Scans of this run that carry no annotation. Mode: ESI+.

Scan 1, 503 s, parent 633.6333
Peak m/z	Relative
59.0619	19
233.1876	21
264.2690	73
265.2605	43
265.2759	41
266.2617	51
267.2771	29
351.3469	20
431.3731	33
447.3781	44
503.4196	24
603.6333	26
605.5177	26
615.5972	57
615.6278	100
616.1586	17
631.5198	53

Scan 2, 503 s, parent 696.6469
Peak m/z	Relative
59.0628	2
74.0978	3
88.1127	1
100.1130	15
264.2725	1
311.2321	1
369.3521	17
408.2581	2
579.5352	8
580.5250	3
581.5427	76
605.6011	7
605.6217	1
623.6110	1
636.4753	1
661.5677	1
678.6165	1
679.4404	3
696.6420	100

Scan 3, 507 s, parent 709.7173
Peak m/z	Relative
88.1133	30
224.2349	1
236.2374	3
250.2551	1
252.2682	1
264.2684	7
282.2765	1
574.5922	1
586.5910	4
604.5992	49
610.6094	1
622.6101	19
707.4534	1
709.7143	100

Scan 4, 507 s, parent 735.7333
Peak m/z	Relative
88.1134	30
252.2699	1
264.2694	8
282.2789	1
600.6050	1
604.6163	1
612.6076	3
618.6166	1
630.6170	44
636.6279	2
648.6264	17
735.7320	100

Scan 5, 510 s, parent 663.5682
Peak m/z	Relative
88.1125	1
147.1156	2
149.1303	2
161.1320	3
189.1647	1
215.1752	1
233.2273	1
243.2085	1
257.2292	2
277.2179	5
278.2853	5
279.2931	2
287.2710	1
295.2275	12
369.3524	61
439.1994	2
477.4408	5
487.4572	2
495.2649	7
549.4833	1
551.3251	9
562.4028	2
576.4080	3
607.3906	12
627.6172	3
645.5601	7
645.6373	19
663.5651	100

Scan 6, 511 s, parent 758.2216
Peak m/z	Relative
147.0654	1
184.0728	3
207.0341	2
221.0831	3
281.0514	15
295.1039	1
326.9684	1
341.0195	6
355.0706	5
415.0359	5
429.0893	6
503.1047	10
758.2219	100

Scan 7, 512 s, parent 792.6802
Peak m/z	Relative
88.1136	6
184.0683	2
310.3094	6
369.3629	1
385.2728	5
491.3741	7
493.3883	8
493.4147	1
495.3850	1
495.4044	3
519.4025	15
577.5220	8
603.5404	7
607.5693	6
609.5446	1
641.5473	2
641.5807	1
651.5359	2
732.5588	1
732.6166	1
733.4902	1
757.5918	1
757.6218	1
757.7568	1
775.6145	1
775.6561	3
790.1498	1
792.6691	100

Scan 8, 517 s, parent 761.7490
Peak m/z	Relative
184.0732	17
185.0759	3
264.2683	6
278.2845	9
296.2914	2
308.2932	2
310.3083	1
339.2844	1
626.6262	7
644.6323	100
659.6086	1
662.6434	32
701.5599	1
744.5458	3
759.1526	2
761.7488	32

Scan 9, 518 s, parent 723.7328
Peak m/z	Relative
88.1133	38
250.2539	1
252.2685	1
264.2676	12
282.2784	2
369.3505	6
370.3541	7
588.6060	1
600.6074	6
606.6183	5
618.6169	59
624.6261	11
636.6262	23
670.5552	1
688.5756	1
706.5782	1
723.7305	100

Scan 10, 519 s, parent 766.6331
Peak m/z	Relative
88.0784	12
88.1133	100
184.0727	7
264.2657	5
282.2792	13
308.2950	34
361.2757	15
387.2903	11
577.5128	5
580.5237	4
581.5452	21
619.6111	5
625.5231	5
631.6244	10
648.6250	4
649.6302	44
667.6294	8
667.6490	8
684.6328	15
707.4962	6
749.5253	5

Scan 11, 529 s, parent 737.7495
Peak m/z	Relative
88.1133	31
252.2689	1
264.2684	9
282.2785	1
284.2939	1
432.2838	1
579.5378	1
602.6224	1
614.6238	4
620.6307	11
632.6329	45
638.6436	26
650.6421	17
702.5748	2
735.3884	1
737.7464	100

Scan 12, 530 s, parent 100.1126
Peak m/z	Relative
53.0421	4
55.0574	100
58.0675	1
83.0868	71
100.1141	66

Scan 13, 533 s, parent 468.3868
Peak m/z	Relative
83.0882	1
88.1157	5
89.0578	1
89.0639	3
89.1185	2
100.1137	4
102.1321	5
133.0838	12
155.0832	1
177.1250	2
195.1294	1
239.1582	8
283.1727	40
296.1582	1
381.2215	13
425.3449	3
431.9416	1
451.2245	13
451.3593	10
468.3858	100

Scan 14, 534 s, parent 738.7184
Peak m/z	Relative
88.1130	63
89.1162	9
252.2666	1
264.2678	13
265.2711	9
282.2780	2
580.5373	2
603.6237	2
614.6249	1
615.6242	8
632.6313	12
633.6346	100
638.6423	1
639.6454	8
650.6435	5
651.6447	39
672.6266	2
694.6063	3
703.5749	2
736.3965	2

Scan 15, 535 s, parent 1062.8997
Peak m/z	Relative
308.2935	5
309.2988	4
310.3124	5
311.3104	2
413.2655	11
637.5560	1
638.5577	4
639.5779	1
640.5726	4
672.6218	100
776.5535	1
777.5649	2
1002.7599	1
1045.8363	28
1062.8887	66

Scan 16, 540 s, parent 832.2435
Peak m/z	Relative
88.1133	1
147.0634	1
184.0732	12
207.0327	1
221.0834	4
266.9938	1
281.0527	6
295.1016	1
341.0174	2
355.0703	21
400.9910	1
415.0319	3
429.0854	5
503.1007	1
503.1165	1
514.3634	1
575.5022	1
577.1248	2
601.5167	1
649.5025	2
649.5347	1
743.4625	1
772.0966	1
772.6041	7
773.5017	2
830.0377	1
832.2382	100

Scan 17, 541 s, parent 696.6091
Peak m/z	Relative
147.1169	2
161.1317	2
243.2117	1
275.1989	1
293.2123	8
311.2223	9
369.3517	64
397.3318	9
409.3291	2
411.3493	2
423.3471	8
425.3630	1
437.3640	5
439.3748	5
451.3785	3
479.4063	2
495.4366	3
509.4573	1
537.4872	3
563.5012	5
577.5173	3
579.5299	3
581.5398	29
591.5252	2
660.6605	2
678.6741	12
679.5650	4
696.6035	100

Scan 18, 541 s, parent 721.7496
Peak m/z	Relative
59.0634	10
88.1134	15
100.1127	3
184.0719	2
264.2699	1
266.2829	2
268.2988	3
282.3133	5
286.3113	2
300.3229	2
340.3577	2
368.3891	2
369.3499	5
370.3524	5
397.2734	6
424.3821	2
451.2209	8
580.5317	13
604.6346	17
606.5613	3
616.6378	4
622.6488	100
634.6469	23
686.6217	9
703.6807	2
703.7021	2
704.5729	3
721.7492	83

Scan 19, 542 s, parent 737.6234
Peak m/z	Relative
59.0635	3
74.0986	1
88.1132	3
179.0002	2
179.9984	1
264.2703	1
431.2794	2
432.2839	3
439.3723	1
450.2937	1
463.3703	1
464.3702	1
576.5079	1
577.5108	2
578.5106	3
579.5333	8
632.6355	5
638.6469	1
646.6490	4
650.6472	3
664.6442	1
677.5021	1
684.5671	2
702.5754	11
720.5975	3
737.6186	100

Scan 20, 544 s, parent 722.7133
Peak m/z	Relative
59.0633	9
423.3474	5
425.3618	12
437.3617	2
449.3636	9
451.3775	3
463.3777	5
465.3919	3
477.3925	3
479.4091	1
505.4236	2
521.4571	6
522.5219	4
533.4531	1
535.4706	2
540.5363	1
547.4688	2
561.4882	3
575.5023	6
579.5363	1
589.5171	2
605.6445	2
607.5643	6
623.6505	8
646.6506	3
704.6899	2
720.3972	2
722.7103	100

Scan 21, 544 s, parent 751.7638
Peak m/z	Relative
59.0633	3
88.1133	24
252.2685	1
264.2683	8
282.2791	1
284.2945	1
616.6422	2
628.6353	4
634.6452	6
646.6483	52
652.6602	20
664.6580	18
716.6022	1
749.3935	1
751.7636	100

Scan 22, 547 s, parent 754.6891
Peak m/z	Relative
59.0635	1
88.0770	4
88.1129	21
102.1268	1
481.3849	1
495.4456	1
523.4727	5
551.5054	10
577.5210	2
639.5661	1
649.6737	1
666.6835	1
667.6806	2
696.6569	1
719.5891	1
719.6153	1
754.6808	100

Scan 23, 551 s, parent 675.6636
Peak m/z	Relative
281.2843	3
300.3015	1
359.3443	1
360.3506	41
638.5867	4
640.6258	100
641.6882	5
641.9144	1
642.0870	6
642.2871	10
642.4771	5
642.6666	11
642.8834	2
658.6364	8
675.6627	10

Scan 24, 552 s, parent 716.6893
Peak m/z	Relative
59.0634	24
433.3303	1
714.3262	2
714.3913	1
716.6927	100

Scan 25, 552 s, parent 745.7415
Peak m/z	Relative
70.0670	3
88.0770	93
88.1132	100
743.3244	4

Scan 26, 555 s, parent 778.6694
Peak m/z	Relative
59.0628	1
100.1120	6
193.0172	1
221.0487	3
237.0445	1
264.2662	1
265.2728	1
369.3584	1
461.2956	1
473.3307	5
489.3165	1
643.6560	1
660.6619	2
661.6688	11
679.6776	3
696.5880	1
701.5582	1
713.5724	1
725.6165	2
731.5865	1
743.6207	18
760.6494	1
761.6337	2
778.6690	100

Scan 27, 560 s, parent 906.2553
Peak m/z	Relative
147.0654	1
207.0318	1
221.0841	3
266.9962	1
281.0510	4
295.1029	1
341.0190	5
355.0694	12
400.9818	1
415.0348	1
429.0880	16
489.0547	1
503.1104	2
577.1313	1
631.5131	1
632.4965	1
651.1266	1
793.6125	1
794.6506	1
846.5901	1
889.2222	2
906.2540	100

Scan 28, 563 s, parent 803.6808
Peak m/z	Relative
59.0629	5
184.0743	2
221.0489	1
265.2712	1
301.1400	1
413.2649	54
473.3340	1
503.4937	1
504.5078	1
505.4199	1
505.5008	1
601.5081	1
603.4851	1
686.6160	2
686.6790	1
687.5726	1
701.5697	1
704.6823	1
718.6010	14
743.4449	4
743.4730	3
743.6168	4
759.5973	1
785.5913	3
785.6581	1
785.7437	9
786.6424	1
803.6816	100

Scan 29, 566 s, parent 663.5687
Peak m/z	Relative
123.1136	1
135.1155	2
147.1172	3
149.1308	1
161.1311	3
175.1468	2
179.1431	4
203.1806	2
205.1931	1
215.1806	2
233.2268	2
243.2092	3
247.2401	3
257.2245	3
259.2430	2
277.2161	13
285.2453	1
295.2266	32
369.3510	100
383.1438	1
439.1968	1
495.2686	7
551.3190	4
576.4113	5
589.6400	1
607.3629	1
607.3934	3
663.5620	68

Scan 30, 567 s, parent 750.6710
Peak m/z	Relative
88.1123	27
313.2757	2
451.3782	16
453.3961	7
463.3786	3
465.4030	4
477.3918	26
479.4091	16
491.4051	7
493.4260	14
495.4388	4
505.4253	8
507.4453	2
509.4554	3
521.4608	11
533.4611	3
535.4703	4
537.4843	2
549.4852	100
561.4852	3
563.5026	11
575.4984	2
577.5170	6
591.5295	3
715.6130	2
732.7140	2
743.5959	2
743.6235	3

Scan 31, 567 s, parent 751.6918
Peak m/z	Relative
88.1117	46
89.1143	5
151.0743	7
451.3740	7
452.3804	11
454.4008	8
477.3961	15
478.3927	31
479.4052	13
480.4129	13
491.4078	7
492.4154	4
493.4292	6
494.4218	17
496.4435	10
505.4206	14
506.4290	14
521.4496	8
522.4617	11
549.4863	33
550.4901	100
563.5117	5
564.5066	11
578.5142	5
587.5694	5
592.5386	5
716.6591	7
749.2668	8

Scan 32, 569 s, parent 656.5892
Peak m/z	Relative
147.1181	2
161.1333	3
175.1460	3
189.1628	2
203.1780	2
215.1764	1
253.2149	2
257.2222	2
259.2460	4
271.2286	4
281.0116	5
309.0445	10
337.0734	5
351.1296	2
369.3513	100
383.3119	3
439.3799	11
467.4049	3
495.4239	3
549.2972	2
579.3411	3
591.3705	13
591.3953	2
621.4108	5
621.4282	3
639.4431	8
639.5679	11
656.5880	29

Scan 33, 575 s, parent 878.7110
Peak m/z	Relative
184.0752	4
557.4552	6
559.4749	5
563.5013	11
564.5112	2
565.5181	14
577.5179	11
578.5120	4
579.5001	21
583.4627	3
585.4852	3
591.5034	14
593.5218	5
595.4701	2
605.5157	34
619.5292	11
793.6191	2
795.6594	4
796.6471	100
797.6440	2
820.6543	3
843.6892	2
845.6398	3
845.6813	3
860.7697	2
861.7005	6
861.7266	2
861.7614	5

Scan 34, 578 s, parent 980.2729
Peak m/z	Relative
147.0637	1
207.0354	1
221.0858	3
281.0498	6
291.2323	2
295.1076	1
341.0173	3
355.0681	8
369.1216	2
400.9886	1
415.0348	1
429.0870	9
503.1082	7
655.4800	1
655.5024	2
821.6450	1
821.6766	1
822.6691	7
895.6819	2
898.6564	2
898.7029	3
898.7333	1
920.6551	1
963.2430	2
963.7312	32
977.1031	1
980.2763	100

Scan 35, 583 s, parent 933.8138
Peak m/z	Relative
59.0629	3
747.6276	1
771.6455	1
772.6482	1
816.7762	1
845.9345	1
848.6793	31
851.6782	1
873.6893	1
875.6828	1
889.6591	1
889.7033	1
898.7575	1
930.8362	1
933.8076	100

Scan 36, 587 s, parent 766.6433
Peak m/z	Relative
95.0868	1
109.1022	1
123.1169	1
155.1433	2
183.1745	2
211.2055	2
237.2209	1
239.2368	3
265.2531	4
313.2730	2
465.3936	5
467.4077	92
493.4233	100
495.4390	56
521.4546	77
523.4714	33
549.4855	84
551.5038	11
577.5168	76
605.5495	1
749.6640	7
764.2407	4

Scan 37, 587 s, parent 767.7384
Peak m/z	Relative
155.1427	2
183.1742	1
211.2058	1
239.2370	2
265.2523	2
266.2556	1
465.3929	2
466.3965	3
467.4089	61
468.4128	83
493.4246	63
494.4280	100
495.4407	21
496.4430	38
521.4554	34
522.4587	68
523.4719	9
524.4744	22
549.4869	33
550.4899	77
551.5027	3
552.5062	9
577.5187	24
578.5212	73
606.5530	1
750.6658	7
765.2429	3

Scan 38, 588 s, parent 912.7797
Peak m/z	Relative
88.0770	2
88.1136	9
100.1135	1
339.2914	1
575.5044	1
577.5170	2
591.4989	1
595.4771	1
599.5033	1
601.5179	16
603.5318	17
613.4859	1
625.5160	3
877.7202	1
895.7367	7
909.8422	1
912.7811	100

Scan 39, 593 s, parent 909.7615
Peak m/z	Relative
59.0635	4
562.4877	1
576.4930	1
576.5176	1
604.5254	1
604.5604	1
808.5934	1
824.6714	28
826.6701	1
827.6860	1
849.6923	5
849.7258	1
851.6928	2
851.7247	1
865.6445	1
892.7344	1
892.8082	1
900.6829	1
900.7089	1
909.7581	100

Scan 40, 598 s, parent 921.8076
Peak m/z	Relative
203.1787	5
263.2362	2
269.2254	6
270.2285	3
285.2214	2
287.2366	8
288.2397	4
337.2735	10
338.2763	6
339.2897	4
573.4867	6
574.4903	9
598.4894	4
599.5017	61
600.5053	100
601.5166	14
602.5204	26
621.4857	8
622.4888	17
623.5016	25
624.5052	52
625.5175	9
626.5208	19
647.4969	4
648.5054	9
886.7337	6
904.7447	70
918.8273	4

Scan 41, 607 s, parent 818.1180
Peak m/z	Relative
518.5195	91
521.4553	40
573.4962	7
601.5175	29
800.7902	100

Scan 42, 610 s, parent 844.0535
Peak m/z	Relative
521.4619	31
544.5435	32
546.5792	21
549.4769	43
599.5085	100
601.4938	45
827.7010	52

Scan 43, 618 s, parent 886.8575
Peak m/z	Relative
243.2100	1
245.2262	1
261.2204	2
263.2368	3
265.2529	1
327.2900	2
337.2722	1
339.2893	2
537.4850	1
561.4840	1
563.5002	7
573.4859	4
575.5006	5
577.5178	2
585.4836	1
587.5020	50
589.5165	100
591.5320	24
599.5013	67
601.5178	36
603.5334	5
613.5178	11
615.5314	2
627.5302	6
851.7466	6
868.8447	4
869.7573	42
883.9462	2

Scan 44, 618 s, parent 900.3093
Peak m/z	Relative
203.1790	4
204.1822	2
269.2256	4
270.2282	3
287.2364	8
288.2404	5
313.2734	6
314.2759	4
339.2875	5
340.2932	4
552.5038	3
575.4995	2
576.5047	4
577.5172	48
578.5205	100
579.5245	43
599.5018	10
600.5046	22
601.5093	14
602.5203	4
603.5281	3
604.5369	2
625.5189	10
626.5206	32
627.5232	18
865.7548	2
882.7574	16
883.7639	23

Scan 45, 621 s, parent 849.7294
Peak m/z	Relative
239.2366	4
240.2396	2
245.2261	1
263.2363	5
264.2400	2
265.2519	2
313.2735	4
314.2762	3
547.4708	4
548.4742	7
549.4849	46
550.4877	62
551.4996	55
552.5027	71
574.6690	1
575.4992	75
576.5031	100
577.5157	27
578.5180	45
603.5329	14
604.5360	32
814.7314	3
832.7443	11
847.0555	4

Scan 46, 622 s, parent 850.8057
Peak m/z	Relative
239.2368	1
263.2353	2
264.2399	1
313.2726	2
314.2775	2
521.4534	1
547.4697	1
548.4764	3
549.4828	10
550.4910	21
551.4976	38
552.5059	48
553.5096	55
575.5023	26
576.5060	80
577.5092	100
578.5193	13
579.5240	16
603.5336	1
604.5394	6
605.5384	9
815.7368	2
833.7471	4

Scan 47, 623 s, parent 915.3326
Peak m/z	Relative
609.8661	8
610.8709	63
611.8772	66
612.8836	47
613.8900	20
614.8934	3
915.3294	100

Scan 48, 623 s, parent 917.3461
Peak m/z	Relative
610.8721	1
610.9293	1
611.8779	22
612.8824	100
613.8886	76
614.8943	14
615.8964	1
914.4126	2
917.3410	94

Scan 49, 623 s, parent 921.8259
Peak m/z	Relative
88.1137	7
102.1279	40
611.8743	11
612.8817	25
613.8892	38
614.8896	69
615.8954	100
616.8997	94
617.9052	12
633.8532	6
639.4147	6
917.3527	4
918.8125	8

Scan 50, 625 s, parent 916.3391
Peak m/z	Relative
610.8719	8
611.8771	61
612.8838	57
613.8894	24
614.8939	3
913.3969	1
916.3356	100

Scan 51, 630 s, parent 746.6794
Peak m/z	Relative
74.0984	12
100.1120	30
102.1298	6
184.0710	12
369.3472	40
605.5343	7
728.7654	10
746.6752	100

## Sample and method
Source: Homo sapiens
Study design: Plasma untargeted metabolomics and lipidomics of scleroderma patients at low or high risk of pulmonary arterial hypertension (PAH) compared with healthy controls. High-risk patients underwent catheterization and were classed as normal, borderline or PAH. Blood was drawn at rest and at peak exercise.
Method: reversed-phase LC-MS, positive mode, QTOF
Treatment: peak exercise
Material: plasma
Clinical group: healthy control
Title: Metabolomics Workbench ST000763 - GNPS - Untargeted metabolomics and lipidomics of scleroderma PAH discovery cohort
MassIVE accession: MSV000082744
